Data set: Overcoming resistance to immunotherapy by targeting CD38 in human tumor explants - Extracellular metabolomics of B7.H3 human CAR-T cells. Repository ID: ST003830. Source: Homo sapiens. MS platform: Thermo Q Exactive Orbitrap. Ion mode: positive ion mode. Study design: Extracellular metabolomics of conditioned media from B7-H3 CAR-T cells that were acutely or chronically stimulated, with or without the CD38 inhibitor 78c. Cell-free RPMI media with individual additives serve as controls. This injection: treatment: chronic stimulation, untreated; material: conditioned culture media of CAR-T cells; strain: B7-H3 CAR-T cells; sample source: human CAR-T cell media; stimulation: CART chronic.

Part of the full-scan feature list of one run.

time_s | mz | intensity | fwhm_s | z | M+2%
671 | 331.148 | 4.6e5 | 15 | - | -
671 | 282.082 | 3.2e5 | 9 | - | -
671 | 206.114 | 3.1e5 | 14 | - | -
671 | 379.183 | 2.9e5 | 14 | - | -
672 | 274.056 | 1.4e6 | 9 | - | -
672 | 278.087 | 4.4e5 | 12 | - | -
672 | 260.088 | 3.7e5 | 10 | - | -
672 | 200.056 | 3.2e5 | 10 | - | -
672 | 305.146 | 3.1e5 | 14 | - | -
673 | 130.086 | 9.6e5 | 15 | - | -
673 | 203.140 | 4.8e5 | 7 | - | -
673 | 130.123 | 3.2e5 | 13 | - | -
674 | 210.061 | 9.5e5 | 10 | - | -
675 | 323.156 | 1.5e6 | 13 | - | -
675 | 181.009 | 7.0e5 | 36 | - | -
675 | 369.101 | 4.9e5 | 9 | - | -
676 | 114.091 | 2.1e6 | 33 | - | -
676 | 120.066 | 1.2e6 | 36 | - | -
676 | 248.077 | 6.2e5 | 10 | - | -
676 | 172.108 | 4.3e5 | 16 | - | -
676 | 157.080 | 4.3e5 | 46 | - | -
676 | 414.951 | 3.7e5 | 16 | - | -
676 | 231.011 | 3.5e5 | 27 | - | -
678 | 315.152 | 2.5e6 | 15 | 1 | -
678 | 340.087 | 1.4e6 | 14 | 1 | -
678 | 252.993 | 1.1e6 | 22 | - | -
678 | 362.069 | 6.6e5 | 15 | - | -
678 | 436.933 | 3.0e5 | 20 | - | -
679 | 204.148 | 1.2e6 | 16 | - | -
679 | 158.129 | 5.4e5 | 15 | - | -
679 | 234.122 | 3.9e5 | 12 | - | -
679 | 419.079 | 3.7e5 | 12 | - | -
679 | 282.097 | 3.3e5 | 9 | - | -
680 | 138.055 | 1.5e6 | 12 | 1 | -
680 | 300.108 | 1.1e6 | 12 | 1 | -
680 | 120.045 | 3.1e5 | 12 | - | -
683 | 299.037 | 7.9e5 | 12 | 1 | -
683 | 258.061 | 3.1e5 | 13 | - | -
685 | 283.019 | 8.9e5 | 12 | - | -
685 | 127.039 | 7.3e5 | 12 | - | -
685 | 417.063 | 5.0e5 | 10 | - | -
685 | 243.027 | 4.3e5 | 14 | - | -
685 | 207.005 | 2.8e5 | 10 | - | -
686 | 225.016 | 5.8e5 | 10 | - | -
686 | 261.037 | 4.3e5 | 9 | - | -
688 | 329.047 | 1.6e6 | 13 | 1 | 10
688 | 434.106 | 6.8e5 | 12 | - | -
688 | 452.081 | 6.1e5 | 12 | 1 | -
688 | 221.150 | 5.5e5 | 14 | - | -
692 | 341.047 | 6.0e5 | 11 | - | -
694 | 295.094 | 1.7e6 | 14 | 1 | -
694 | 381.065 | 6.0e5 | 12 | - | -
694 | 392.056 | 4.0e5 | 11 | - | -
694 | 411.111 | 3.1e5 | 15 | - | -
695 | 464.129 | 1.1e6 | 12 | 1 | -
695 | 145.061 | 6.6e5 | 21 | - | -
699 | 234.077 | 5.8e5 | 61 | - | -
700 | 276.155 | 9.9e5 | 11 | 1 | -
700 | 499.225 | 3.5e5 | 14 | - | -
703 | 192.050 | 7.4e5 | 11 | 1 | -
706 | 173.104 | 1.1e6 | 12 | 1 | -
707 | 291.155 | 6.7e5 | 26 | 1 | -
707 | 273.145 | 5.0e5 | 25 | - | -
707 | 293.102 | 3.3e5 | 14 | - | -
710 | 331.148 | 6.3e5 | 26 | 1 | -
713 | 201.984 | 1.5e6 | 13 | 1 | 8
713 | 238.038 | 4.4e5 | 12 | - | -
716 | 619.167 | 2.3e6 | 12 | 1 | 10
716 | 147.113 | 8.0e5 | 19 | - | -
716 | 320.109 | 3.4e5 | 15 | 1 | -
716 | 641.149 | 2.9e5 | 12 | 1 | -
716 | 307.077 | 2.9e5 | 12 | - | -
721 | 123.040 | 1.2e6 | 64 | 1 | 14
721 | 164.067 | 7.0e5 | 55 | 1 | 16
721 | 195.025 | 4.2e5 | 8 | 1 | 12
722 | 263.087 | 2.9e5 | 13 | - | -
726 | 262.888 | 7.5e5 | 6 | - | -
726 | 249.072 | 5.8e5 | 11 | 1 | -
726 | 183.965 | 3.7e5 | 20 | - | -
727 | 142.939 | 9.8e5 | 20 | - | -
731 | 657.235 | 7.2e5 | 44 | 1 | -
731 | 133.028 | 5.6e5 | 9 | - | -
731 | 137.983 | 4.8e5 | 13 | - | -
731 | 248.022 | 4.3e5 | 9 | - | -
731 | 312.093 | 3.1e5 | 13 | 1 | -
732 | 201.040 | 1.4e6 | 13 | 1 | -
732 | 292.103 | 6.2e5 | 39 | 1 | -
733 | 274.092 | 1.4e6 | 34 | 1 | -
735 | 210.061 | 3.9e5 | 9 | - | -
736 | 297.057 | 6.9e5 | 15 | 1 | -
736 | 404.026 | 3.7e5 | 15 | - | -
736 | 353.998 | 3.2e5 | 12 | 1 | 16
738 | 256.030 | 5.9e5 | 15 | 1 | 13
741 | 215.016 | 1.2e6 | 11 | 1 | -
742 | 164.921 | 3.7e5 | 26 | - | -
744 | 116.090 | 6.8e5 | 5 | 1 | -
746 | 116.076 | 3.6e5 | 11 | - | -
746 | 138.055 | 2.8e5 | 59 | - | -
747 | 191.139 | 1.1e6 | 13 | 1 | -
747 | 133.102 | 3.6e5 | 19 | - | -
748 | 155.079 | 9.4e5 | 16 | 1 | -
748 | 163.108 | 5.7e5 | 18 | 1 | -
749 | 70.065 | 3.1e6 | 16 | 1 | -
749 | 315.152 | 1.7e6 | 14 | 1 | -
749 | 177.087 | 5.3e5 | 15 | - | -
749 | 265.187 | 3.9e5 | 9 | - | -
749 | 344.185 | 3.9e5 | 12 | - | -
751 | 177.061 | 1.3e6 | 14 | 1 | -
751 | 400.089 | 6.7e5 | 13 | 1 | -
751 | 134.094 | 5.2e5 | 15 | - | -
754 | 116.074 | 4.2e5 | 18 | - | -
756 | 189.135 | 1.9e6 | 20 | 1 | -
756 | 319.077 | 3.9e5 | 12 | - | -
758 | 116.067 | 3.9e5 | 5 | - | -
758 | 208.045 | 2.9e5 | 11 | - | -
763 | 313.016 | 3.3e5 | 12 | - | -
765 | 133.105 | 3.3e5 | 18 | - | -
766 | 289.151 | 6.2e5 | 27 | - | -
766 | 144.102 | 6.1e5 | 18 | - | -
766 | 142.948 | 3.6e5 | 52 | - | -
767 | 130.086 | 2.8e6 | 15 | 1 | -
771 | 128.954 | 5.6e5 | 46 | - | -
777 | 203.150 | 7.3e5 | 17 | 1 | -
777 | 446.095 | 7.0e5 | 14 | 1 | -
778 | 309.079 | 6.7e5 | 14 | 1 | -
779 | 428.084 | 5.2e5 | 24 | 1 | -
779 | 133.061 | 3.4e5 | 23 | - | -
779 | 309.129 | 3.0e5 | 6 | - | -
782 | 319.161 | 1.5e6 | 30 | 1 | -
784 | 398.074 | 2.8e5 | 23 | 1 | -
790 | 166.071 | 1.2e6 | 36 | - | -
791 | 171.113 | 2.8e6 | 100 | - | -
791 | 247.140 | 1.8e6 | 24 | 1 | -
791 | 261.121 | 3.3e5 | 49 | - | -
792 | 118.086 | 3.1e6 | 31 | - | -
792 | 104.071 | 1.9e6 | 38 | - | -
796 | 190.108 | 5.9e5 | 70 | 1 | -
796 | 165.088 | 4.1e5 | 69 | - | -
797 | 145.061 | 1.7e6 | 20 | - | -
797 | 114.092 | 1.6e6 | 80 | 1 | -
798 | 133.105 | 3.6e5 | 59 | - | -
799 | 137.104 | 1.0e6 | 5 | - | -
799 | 325.160 | 9.3e5 | 19 | 1 | -
799 | 189.135 | 8.9e5 | 16 | - | -
799 | 157.080 | 3.2e5 | 59 | - | -
800 | 337.172 | 2.3e6 | 80 | 1 | -
800 | 487.214 | 7.1e5 | 15 | 1 | -
800 | 110.071 | 5.1e5 | 81 | - | -
800 | 130.080 | 3.9e5 | 16 | - | -
803 | 168.139 | 3.9e5 | 89 | - | -
804 | 714.559 | 3.2e5 | 21 | - | -
805 | 246.181 | 2.9e6 | 16 | 1 | -
805 | 147.106 | 2.1e6 | 9 | - | -
805 | 130.080 | 6.7e5 | 23 | - | -
805 | 779.518 | 4.9e5 | 8 | - | -
805 | 912.866 | 3.8e5 | 13 | - | -
806 | 147.121 | 8.4e5 | 16 | - | -
806 | 194.085 | 6.2e5 | 34 | - | -
806 | 130.093 | 4.7e5 | 19 | - | -
806 | 392.288 | 3.6e5 | 246 | - | -
807 | 213.099 | 1.6e6 | 26 | 1 | -
807 | 234.077 | 8.4e5 | 75 | - | -
807 | 149.120 | 5.4e5 | 15 | - | -
807 | 101.107 | 5.2e5 | 16 | - | -
807 | 714.643 | 5.2e5 | 9 | - | -
807 | 714.810 | 4.1e5 | 14 | - | -
807 | 147.102 | 4.1e5 | 15 | - | -
807 | 147.124 | 4.0e5 | 17 | - | -
807 | 128.107 | 3.3e5 | 91 | - | -
807 | 901.601 | 3.2e5 | 9 | - | -
807 | 855.626 | 3.2e5 | 8 | - | -
807 | 315.200 | 3.1e5 | 16 | - | -
808 | 147.119 | 2.4e6 | 17 | - | -
808 | 130.092 | 1.4e6 | 17 | - | -
808 | 147.104 | 1.0e6 | 13 | - | -
808 | 293.218 | 1.0e6 | 16 | - | -
808 | 147.093 | 5.0e5 | 7 | - | -
808 | 315.188 | 4.2e5 | 21 | - | -
808 | 130.046 | 4.0e5 | 17 | - | -
808 | 100.076 | 3.7e5 | 22 | - | -
808 | 912.733 | 3.6e5 | 14 | - | -
808 | 714.727 | 2.9e5 | 17 | - | -
808 | 130.070 | 2.8e5 | 16 | - | -
810 | 147.118 | 1.9e6 | 13 | - | -
810 | 130.081 | 1.3e6 | 13 | - | -
810 | 130.090 | 9.6e5 | 13 | - | -
810 | 147.065 | 8.1e5 | 17 | - | -
810 | 845.437 | 5.4e5 | 14 | - | -
810 | 130.047 | 4.0e5 | 16 | - | -
811 | 147.107 | 2.4e6 | 15 | - | -
811 | 359.164 | 9.8e5 | 20 | - | -
811 | 147.160 | 7.5e5 | 12 | - | -
811 | 130.097 | 3.5e5 | 13 | - | -
811 | 413.165 | 3.2e5 | 19 | - | -
812 | 99.092 | 4.9e5 | 15 | - | -
812 | 207.051 | 4.5e5 | 20 | - | -
812 | 714.975 | 3.5e5 | 8 | - | -
812 | 779.608 | 2.9e5 | 9 | - | -
812 | 714.893 | 2.8e5 | 25 | - | -
812 | 102.091 | 2.8e5 | 23 | - | -
